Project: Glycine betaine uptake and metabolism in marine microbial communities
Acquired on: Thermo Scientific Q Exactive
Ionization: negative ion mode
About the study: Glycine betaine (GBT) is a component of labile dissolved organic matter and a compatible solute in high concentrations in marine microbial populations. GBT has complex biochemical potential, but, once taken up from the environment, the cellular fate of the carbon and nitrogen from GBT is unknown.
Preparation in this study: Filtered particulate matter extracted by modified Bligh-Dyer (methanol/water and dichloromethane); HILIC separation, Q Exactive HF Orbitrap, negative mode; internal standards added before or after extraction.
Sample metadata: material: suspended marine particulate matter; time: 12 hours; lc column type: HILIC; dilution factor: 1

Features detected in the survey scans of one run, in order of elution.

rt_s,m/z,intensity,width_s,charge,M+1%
477,122.084,2.3e5,15,-,-
477,177.077,1.3e5,7,-,-
477,158.061,1.3e5,15,-,-
477,178.071,1.1e5,11,-,-
477,157.011,7.2e4,6,-,-
478,132.056,9.7e5,12,-,-
479,145.051,6.1e5,7,-,-
479,216.780,4.3e5,18,-,-
479,130.040,4.2e5,7,-,-
479,133.051,4.2e5,7,-,-
479,148.051,3.9e5,7,-,-
479,171.067,3.7e5,5,-,-
479,122.035,3.4e5,6,-,-
479,163.062,3.3e5,8,-,-
479,150.066,2.7e5,10,-,-
479,147.067,2.5e5,7,-,-
479,124.050,2.1e5,14,-,-
479,97.039,1.5e5,18,-,-
480,178.814,2.6e5,18,-,-
480,165.018,2.4e5,37,-,-
481,136.891,9.6e5,59,-,-
481,61.002,7.9e5,5,-,-
481,267.074,1.5e5,13,-,-
481,89.023,1.2e5,27,-,-
482,214.783,4.7e5,17,-,-
482,176.825,1.5e5,20,-,-
482,220.776,9.4e4,6,-,-
482,173.828,9.1e4,18,-,-
483,171.830,3.7e5,26,-,-
483,61.005,1.5e5,11,-,-
483,74.961,1.1e5,18,-,-
484,169.833,7.7e5,31,-,-
484,61.027,2.6e5,10,-,-
484,140.871,1.6e5,9,-,-
485,167.836,6.9e5,24,-,-
485,60.982,6.6e5,7,-,-
485,227.844,1.6e5,16,-,-
485,196.064,1.2e5,66,-,-
485,107.060,1.0e5,12,-,-
485,242.104,9.1e4,7,-,-
